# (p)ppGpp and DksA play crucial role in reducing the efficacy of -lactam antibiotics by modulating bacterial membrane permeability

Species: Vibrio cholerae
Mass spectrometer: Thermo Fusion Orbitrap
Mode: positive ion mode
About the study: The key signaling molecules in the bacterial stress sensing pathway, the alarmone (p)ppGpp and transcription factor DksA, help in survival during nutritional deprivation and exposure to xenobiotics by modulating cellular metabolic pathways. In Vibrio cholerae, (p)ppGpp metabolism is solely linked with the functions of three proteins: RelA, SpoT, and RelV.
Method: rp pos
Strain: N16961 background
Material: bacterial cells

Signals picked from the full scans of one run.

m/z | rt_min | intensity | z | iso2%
299.126 | 2.49 | 6.1e3 | - | -
336.970 | 2.49 | 5.4e3 | - | -
174.128 | 2.49 | 5.0e3 | - | -
141.055 | 2.49 | 4.7e3 | - | -
269.161 | 2.52 | 2.4e4 | - | -
183.101 | 2.52 | 1.0e4 | - | -
195.966 | 2.52 | 7.4e3 | - | -
173.079 | 2.52 | 5.2e3 | - | -
141.164 | 2.55 | 3.9e4 | - | -
205.195 | 2.55 | 2.1e4 | - | -
338.075 | 2.55 | 1.0e4 | - | -
374.103 | 2.55 | 8.7e3 | - | -
179.106 | 2.55 | 7.0e3 | - | -
207.159 | 2.55 | 6.6e3 | - | -
383.168 | 2.55 | 4.2e3 | - | -
158.126 | 2.55 | 4.1e3 | - | -
299.258 | 2.58 | 1.6e4 | - | -
141.091 | 2.58 | 1.5e4 | - | -
100.039 | 2.58 | 8.5e3 | - | -
177.007 | 2.58 | 6.9e3 | - | -
153.055 | 2.58 | 5.1e3 | - | -
100.112 | 2.58 | 4.7e3 | - | -
225.149 | 2.58 | 4.4e3 | - | -
93.013 | 2.58 | 3.9e3 | - | -
118.943 | 2.61 | 4.7e4 | - | -
130.965 | 2.61 | 3.0e4 | - | -
157.159 | 2.61 | 2.0e4 | - | -
97.065 | 2.61 | 1.8e4 | - | -
167.972 | 2.61 | 9.8e3 | - | -
161.970 | 2.61 | 8.1e3 | - | -
101.023 | 2.61 | 6.7e3 | - | -
344.111 | 2.61 | 6.0e3 | - | -
468.102 | 2.61 | 5.7e3 | - | -
112.084 | 2.61 | 4.3e3 | - | -
241.253 | 2.61 | 3.9e3 | - | -
136.953 | 2.64 | 2.3e4 | - | -
163.018 | 2.64 | 1.4e4 | - | -
455.407 | 2.64 | 9.3e3 | - | -
143.082 | 2.64 | 6.5e3 | - | -
97.008 | 2.64 | 6.4e3 | - | -
166.094 | 2.64 | 6.4e3 | - | -
175.148 | 2.64 | 6.3e3 | - | -
115.087 | 2.64 | 4.1e3 | - | -
164.948 | 2.67 | 1.9e4 | - | -
463.146 | 2.67 | 1.7e4 | - | -
135.945 | 2.67 | 1.5e4 | - | -
163.940 | 2.67 | 1.4e4 | - | -
535.188 | 2.67 | 8.5e3 | - | -
256.160 | 2.67 | 5.6e3 | - | -
130.131 | 2.67 | 5.4e3 | - | -
172.141 | 2.67 | 5.4e3 | - | -
245.949 | 2.67 | 5.2e3 | - | -
213.923 | 2.67 | 4.9e3 | - | -
267.232 | 2.67 | 4.7e3 | - | -
95.049 | 2.67 | 4.3e3 | - | -
96.089 | 2.67 | 4.1e3 | - | -
307.112 | 2.67 | 4.0e3 | - | -
113.096 | 2.70 | 3.3e4 | - | -
143.118 | 2.70 | 3.1e4 | - | -
134.987 | 2.70 | 1.8e4 | - | -
246.145 | 2.70 | 1.8e4 | - | -
193.122 | 2.70 | 7.9e3 | - | -
195.138 | 2.70 | 7.5e3 | - | -
143.034 | 2.70 | 5.1e3 | - | -
163.075 | 2.70 | 5.0e3 | - | -
139.050 | 2.70 | 4.5e3 | - | -
112.076 | 2.70 | 4.2e3 | - | -
146.938 | 2.73 | 1.2e4 | - | -
106.992 | 2.73 | 1.1e4 | - | -
290.135 | 2.73 | 9.1e3 | - | -
137.060 | 2.73 | 9.0e3 | - | -
115.050 | 2.73 | 5.3e3 | - | -
143.997 | 2.73 | 5.1e3 | - | -
235.119 | 2.73 | 4.8e3 | - | -
272.267 | 2.73 | 4.7e3 | - | -
241.205 | 2.73 | 4.3e3 | - | -
181.951 | 2.73 | 4.1e3 | - | -
88.039 | 2.73 | 3.1e3 | - | -
123.044 | 2.76 | 1.9e4 | - | -
183.101 | 2.76 | 9.5e3 | - | -
239.095 | 2.76 | 8.2e3 | - | -
147.044 | 2.76 | 8.2e3 | - | -
266.034 | 2.76 | 7.5e3 | - | -
164.057 | 2.76 | 6.7e3 | - | -
392.288 | 2.76 | 6.3e3 | - | -
119.049 | 2.76 | 5.8e3 | - | -
469.099 | 2.76 | 4.3e3 | - | -
116.017 | 2.76 | 4.1e3 | - | -
281.051 | 2.82 | 1.3e4 | - | -
115.039 | 2.82 | 7.6e3 | - | -
90.063 | 2.82 | 5.4e3 | - | -
203.107 | 2.82 | 4.5e3 | - | -
197.117 | 2.82 | 4.5e3 | - | -
406.353 | 2.85 | 1.5e4 | - | -
154.084 | 2.85 | 1.0e4 | - | -
100.084 | 2.85 | 8.4e3 | - | -
165.127 | 2.85 | 6.6e3 | - | -
217.107 | 2.85 | 6.1e3 | - | -
151.009 | 2.85 | 5.8e3 | - | -
237.185 | 2.85 | 5.5e3 | - | -
179.179 | 2.85 | 3.9e3 | - | -
171.174 | 2.88 | 1.1e4 | - | -
239.237 | 2.88 | 8.5e3 | - | -
128.115 | 2.88 | 6.9e3 | - | -
185.165 | 2.88 | 6.6e3 | - | -
97.029 | 2.88 | 6.6e3 | - | -
359.316 | 2.88 | 5.2e3 | - | -
191.179 | 2.88 | 4.6e3 | - | -
299.062 | 2.91 | 2.7e4 | - | -
249.185 | 2.91 | 1.8e4 | - | -
362.139 | 2.91 | 8.5e3 | - | -
107.001 | 2.91 | 5.5e3 | - | -
174.076 | 2.91 | 4.1e3 | - | -
165.091 | 2.94 | 3.9e4 | - | -
219.134 | 2.94 | 3.9e4 | - | -
225.060 | 2.94 | 2.4e4 | - | -
258.251 | 2.94 | 7.2e3 | - | -
179.107 | 2.94 | 7.0e3 | - | -
406.146 | 2.94 | 6.4e3 | - | -
151.975 | 2.94 | 5.2e3 | - | -
205.988 | 2.94 | 4.0e3 | - | -
130.965 | 2.97 | 2.7e4 | - | -
260.197 | 2.97 | 1.6e4 | - | -
247.129 | 2.97 | 1.0e4 | - | -
212.078 | 2.97 | 1.0e4 | - | -
193.122 | 2.97 | 7.6e3 | - | -
243.232 | 2.97 | 6.7e3 | - | -
352.091 | 2.97 | 6.0e3 | - | -
142.086 | 2.97 | 4.9e3 | - | -
281.074 | 3.00 | 1.9e4 | - | -
146.974 | 3.00 | 9.3e3 | - | -
357.067 | 3.00 | 7.8e3 | - | -
384.188 | 3.00 | 7.7e3 | - | -
369.352 | 3.00 | 6.5e3 | - | -
176.971 | 3.00 | 5.9e3 | - | -
174.128 | 3.00 | 5.6e3 | - | -
139.139 | 3.00 | 4.8e3 | - | -
189.992 | 3.00 | 4.7e3 | - | -
225.149 | 3.00 | 3.8e3 | - | -
152.969 | 3.00 | 3.4e3 | - | -
233.150 | 3.03 | 1.7e4 | - | -
199.206 | 3.03 | 1.7e4 | - | -
260.161 | 3.03 | 8.5e3 | - | -
331.198 | 3.03 | 6.0e3 | - | -
101.023 | 3.03 | 5.4e3 | - | -
139.050 | 3.03 | 4.7e3 | - | -
106.004 | 3.03 | 4.2e3 | - | -
141.091 | 3.06 | 1.4e4 | - | -
189.112 | 3.06 | 5.5e3 | - | -
375.102 | 3.06 | 5.0e3 | - | -
124.120 | 3.09 | 4.0e3 | - | -
406.353 | 3.12 | 2.8e4 | - | -
154.084 | 3.12 | 2.4e4 | - | -
308.081 | 3.12 | 1.7e4 | 2 | -
133.100 | 3.12 | 1.5e4 | - | -
392.337 | 3.12 | 1.4e4 | - | -
418.316 | 3.12 | 1.2e4 | - | -
298.086 | 3.12 | 1.1e4 | - | -
183.101 | 3.12 | 9.2e3 | - | -
364.270 | 3.12 | 9.1e3 | - | -
635.142 | 3.12 | 8.6e3 | - | -
203.107 | 3.12 | 5.1e3 | - | -
272.230 | 3.12 | 4.7e3 | - | -
256.160 | 3.12 | 3.2e3 | - | -
613.159 | 3.14 | 3.8e4 | 1 | -
156.138 | 3.14 | 2.6e4 | - | -
348.311 | 3.14 | 7.0e3 | - | -
220.064 | 3.17 | 3.8e4 | - | -
115.039 | 3.17 | 8.7e3 | - | -
265.085 | 3.17 | 8.5e3 | - | -
248.967 | 3.17 | 7.6e3 | - | -
115.050 | 3.17 | 7.0e3 | - | -
85.065 | 3.20 | 2.1e4 | - | -
301.141 | 3.20 | 1.4e4 | - | -
118.050 | 3.20 | 8.2e3 | - | -
237.185 | 3.20 | 5.6e3 | - | -
194.162 | 3.20 | 5.1e3 | - | -
197.117 | 3.20 | 4.6e3 | - | -
131.002 | 3.20 | 4.3e3 | - | -
257.211 | 3.20 | 3.5e3 | - | -
375.188 | 3.23 | 9.5e3 | - | -
288.225 | 3.23 | 7.8e3 | - | -
282.279 | 3.23 | 6.8e3 | - | -
86.105 | 3.23 | 6.7e3 | - | -
242.220 | 3.23 | 4.3e3 | - | -
201.112 | 3.23 | 4.3e3 | - | -
127.050 | 3.26 | 3.4e4 | - | -
211.206 | 3.26 | 8.2e3 | - | -
374.103 | 3.26 | 7.8e3 | - | -
334.161 | 3.26 | 7.7e3 | - | -
316.133 | 3.26 | 4.7e3 | - | -
136.105 | 3.26 | 4.5e3 | - | -
227.938 | 3.29 | 1.6e4 | - | -
185.190 | 3.29 | 1.4e4 | - | -
108.081 | 3.29 | 9.0e3 | - | -
113.964 | 3.29 | 6.9e3 | - | -
260.161 | 3.29 | 5.7e3 | - | -
256.160 | 3.32 | 5.5e3 | - | -
169.047 | 3.35 | 4.0e4 | - | -
129.055 | 3.35 | 3.1e4 | - | -
111.023 | 3.35 | 2.1e4 | - | -
235.246 | 3.35 | 1.2e4 | - | -
184.986 | 3.35 | 5.5e3 | - | -
125.043 | 3.35 | 4.3e3 | - | -
165.091 | 3.38 | 4.3e4 | - | -
306.081 | 3.38 | 2.9e4 | - | -
99.117 | 3.38 | 1.9e4 | - | -
299.295 | 3.38 | 1.3e4 | - | -
356.069 | 3.38 | 1.1e4 | - | -
253.253 | 3.38 | 8.2e3 | - | -
74.068 | 3.38 | 6.1e3 | - | -
193.122 | 3.38 | 5.7e3 | - | -
257.211 | 3.38 | 5.7e3 | - | -
141.066 | 3.38 | 5.6e3 | - | -
245.949 | 3.38 | 5.3e3 | - | -
207.159 | 3.38 | 4.9e3 | - | -
207.211 | 3.38 | 4.9e3 | - | -
93.013 | 3.38 | 4.9e3 | - | -
226.159 | 3.38 | 4.5e3 | - | -
272.267 | 3.38 | 3.9e3 | - | -
142.086 | 3.38 | 3.3e3 | - | -
131.951 | 3.41 | 8.5e3 | - | -
255.196 | 3.41 | 4.1e3 | - | -
126.100 | 3.41 | 4.0e3 | - | -
179.179 | 3.41 | 3.7e3 | - | -
215.139 | 3.44 | 4.7e4 | - | -
276.155 | 3.44 | 2.5e4 | - | -
271.227 | 3.44 | 2.3e4 | - | -
161.012 | 3.44 | 1.2e4 | - | -
303.166 | 3.44 | 8.7e3 | - | -
225.183 | 3.44 | 7.6e3 | - | -
165.139 | 3.44 | 6.6e3 | - | -
464.131 | 3.44 | 6.4e3 | - | -
594.158 | 3.44 | 5.3e3 | - | -
278.233 | 3.44 | 3.8e3 | - | -
195.100 | 3.44 | 3.5e3 | - | -
259.093 | 3.47 | 1.4e4 | - | -
241.954 | 3.47 | 7.0e3 | - | -
234.134 | 3.47 | 6.7e3 | - | -
173.079 | 3.47 | 5.1e3 | - | -
211.133 | 3.47 | 5.0e3 | - | -
122.930 | 3.47 | 3.7e3 | - | -
127.075 | 3.50 | 1.9e4 | - | -
441.298 | 3.50 | 1.4e4 | - | -
76.039 | 3.50 | 9.5e3 | - | -
375.188 | 3.50 | 9.0e3 | - | -
240.165 | 3.50 | 7.9e3 | - | -
205.122 | 3.50 | 7.4e3 | - | -
129.066 | 3.50 | 6.1e3 | - | -
100.112 | 3.50 | 6.0e3 | - | -
250.201 | 3.50 | 5.3e3 | - | -
197.116 | 3.50 | 4.4e3 | - | -
265.216 | 3.50 | 4.3e3 | - | -
95.049 | 3.50 | 4.1e3 | - | -
333.177 | 3.53 | 1.8e4 | - | -
178.964 | 3.53 | 1.3e4 | - | -
593.158 | 3.53 | 1.0e4 | - | -
117.055 | 3.53 | 6.0e3 | - | -
203.128 | 3.53 | 5.5e3 | - | -
142.167 | 3.53 | 5.3e3 | - | -
125.043 | 3.53 | 5.2e3 | - | -
136.120 | 3.53 | 4.4e3 | - | -
251.064 | 3.56 | 2.0e4 | - | -
230.629 | 3.56 | 1.7e4 | - | -
177.992 | 3.56 | 1.6e4 | - | -
463.131 | 3.56 | 1.5e4 | - | -
93.070 | 3.56 | 1.1e4 | - | -
197.190 | 3.56 | 1.0e4 | - | -
255.172 | 3.56 | 9.2e3 | - | -
158.081 | 3.56 | 6.7e3 | - | -
334.161 | 3.56 | 6.7e3 | - | -
173.080 | 3.56 | 4.9e3 | - | -
159.102 | 3.59 | 6.8e3 | - | -
158.126 | 3.59 | 6.3e3 | - | -
237.185 | 3.59 | 6.1e3 | - | -
163.039 | 3.59 | 6.1e3 | - | -
251.201 | 3.59 | 5.0e3 | - | -
164.980 | 3.59 | 4.8e3 | - | -
260.161 | 3.62 | 2.3e4 | - | -
141.091 | 3.62 | 1.7e4 | - | -
133.101 | 3.62 | 1.6e4 | - | -
680.110 | 3.62 | 1.5e4 | 1 | -
288.203 | 3.62 | 1.4e4 | - | -
666.283 | 3.62 | 1.3e4 | - | -
217.107 | 3.62 | 8.1e3 | - | -
702.092 | 3.62 | 6.4e3 | - | -
280.097 | 3.62 | 6.0e3 | - | -
203.016 | 3.62 | 4.8e3 | - | -
535.188 | 3.65 | 1.2e4 | - | -
152.017 | 3.65 | 5.7e3 | - | -
332.280 | 3.65 | 5.7e3 | - | -
208.178 | 3.65 | 5.3e3 | - | -
188.092 | 3.65 | 4.7e3 | - | -
148.976 | 3.68 | 4.7e4 | - | -
139.018 | 3.68 | 2.3e4 | - | -
453.214 | 3.68 | 1.4e4 | - | -
317.182 | 3.68 | 1.4e4 | - | -
143.959 | 3.68 | 7.5e3 | - | -
152.969 | 3.68 | 5.3e3 | - | -
280.994 | 3.68 | 5.2e3 | - | -
138.055 | 3.68 | 5.0e3 | - | -
392.288 | 3.68 | 4.9e3 | - | -
404.214 | 3.68 | 4.2e3 | - | -
175.097 | 3.68 | 3.8e3 | - | -
234.097 | 3.71 | 4.8e4 | 1 | -
162.991 | 3.71 | 3.0e4 | - | -
346.055 | 3.71 | 1.4e4 | - | -
256.079 | 3.71 | 9.3e3 | - | -
226.155 | 3.71 | 8.8e3 | - | -
302.135 | 3.71 | 7.4e3 | - | -
81.045 | 3.71 | 5.9e3 | - | -
242.220 | 3.71 | 5.3e3 | - | -
220.178 | 3.71 | 4.2e3 | - | -
239.162 | 3.74 | 5.0e4 | - | -
231.018 | 3.74 | 3.6e4 | - | -
418.193 | 3.74 | 2.6e4 | - | -
111.044 | 3.74 | 1.1e4 | - | -
310.207 | 3.74 | 7.8e3 | - | -
227.164 | 3.74 | 5.9e3 | - | -
103.039 | 3.74 | 5.0e3 | - | -
143.997 | 3.74 | 5.0e3 | - | -
72.081 | 3.74 | 4.4e3 | - | -
318.166 | 3.77 | 2.5e4 | - | -
140.032 | 3.77 | 1.3e4 | - | -
72.045 | 3.77 | 1.2e4 | - | -
176.985 | 3.77 | 1.1e4 | - | -
276.156 | 3.77 | 1.0e4 | - | -
198.037 | 3.77 | 6.7e3 | - | -
115.038 | 3.77 | 6.5e3 | - | -
323.099 | 3.79 | 2.1e4 | - | -
120.020 | 3.79 | 6.7e3 | - | -
153.041 | 3.85 | 4.0e4 | - | -
130.965 | 3.85 | 4.0e4 | - | -
575.166 | 3.85 | 2.7e4 | - | -
356.157 | 3.85 | 2.6e4 | - | -
227.103 | 3.85 | 2.1e4 | - | -
297.229 | 3.85 | 2.0e4 | - | -
319.284 | 3.85 | 1.8e4 | - | -
141.091 | 3.85 | 1.6e4 | - | -
621.121 | 3.85 | 1.4e4 | - | -
405.125 | 3.85 | 1.2e4 | - | -
193.121 | 3.85 | 1.1e4 | - | -
155.070 | 3.85 | 1.0e4 | - | -
129.066 | 3.85 | 1.0e4 | - | -
172.141 | 3.85 | 8.6e3 | - | -
235.154 | 3.85 | 7.6e3 | - | -
135.031 | 3.85 | 7.2e3 | - | -
81.053 | 3.85 | 6.8e3 | - | -
369.013 | 3.88 | 5.1e4 | - | -
353.041 | 3.88 | 5.1e4 | - | -
400.031 | 3.88 | 4.8e4 | - | -
575.125 | 3.88 | 3.9e4 | - | -
329.157 | 3.88 | 3.6e4 | - | -
385.057 | 3.88 | 3.5e4 | - | -
314.146 | 3.88 | 3.4e4 | - | -
565.321 | 3.88 | 3.3e4 | - | -
357.188 | 3.88 | 1.7e4 | - | -
337.063 | 3.88 | 1.5e4 | - | -
402.162 | 3.88 | 1.4e4 | - | -
131.070 | 3.88 | 8.4e3 | - | -
393.083 | 3.91 | 9.3e3 | - | -
290.171 | 3.94 | 4.5e4 | - | -
361.208 | 3.94 | 3.4e4 | - | -
469.098 | 3.94 | 9.7e3 | - | -
361.172 | 3.97 | 1.3e4 | - | -
595.171 | 3.97 | 9.1e3 | - | -
180.102 | 3.97 | 8.5e3 | - | -
151.148 | 3.97 | 8.0e3 | - | -
247.227 | 3.97 | 6.0e3 | - | -
387.122 | 4.00 | 3.2e4 | - | -
902.172 | 4.00 | 2.5e4 | 1 | -
320.182 | 4.00 | 1.5e4 | - | -
306.166 | 4.00 | 1.0e4 | - | -
110.105 | 4.00 | 7.0e3 | - | -
282.279 | 4.00 | 5.3e3 | - | -
131.002 | 4.00 | 4.2e3 | - | -
260.160 | 4.03 | 3.0e4 | - | -
276.119 | 4.03 | 1.9e4 | - | -
924.154 | 4.03 | 1.2e4 | - | -
389.203 | 4.03 | 9.3e3 | - | -
222.113 | 4.03 | 8.1e3 | - | -
152.969 | 4.03 | 5.5e3 | - | -
187.169 | 4.03 | 4.5e3 | - | -
605.676 | 4.06 | 1.6e4 | - | -
476.188 | 4.06 | 1.3e4 | - | -
171.174 | 4.06 | 8.3e3 | - | -
680.110 | 4.06 | 6.1e3 | - | -
357.067 | 4.06 | 4.8e3 | - | -
173.078 | 4.09 | 1.5e4 | - | -
151.097 | 4.09 | 1.1e4 | - | -
461.188 | 4.09 | 7.1e3 | - | -
161.096 | 4.09 | 6.9e3 | - | -
100.112 | 4.09 | 6.6e3 | - | -
328.150 | 4.09 | 6.5e3 | - | -
229.180 | 4.09 | 6.5e3 | - | -
117.055 | 4.09 | 5.5e3 | - | -
243.196 | 4.09 | 4.5e3 | - | -
281.074 | 4.12 | 3.1e4 | - | -
127.050 | 4.12 | 2.7e4 | - | -
468.102 | 4.12 | 1.0e4 | - | -
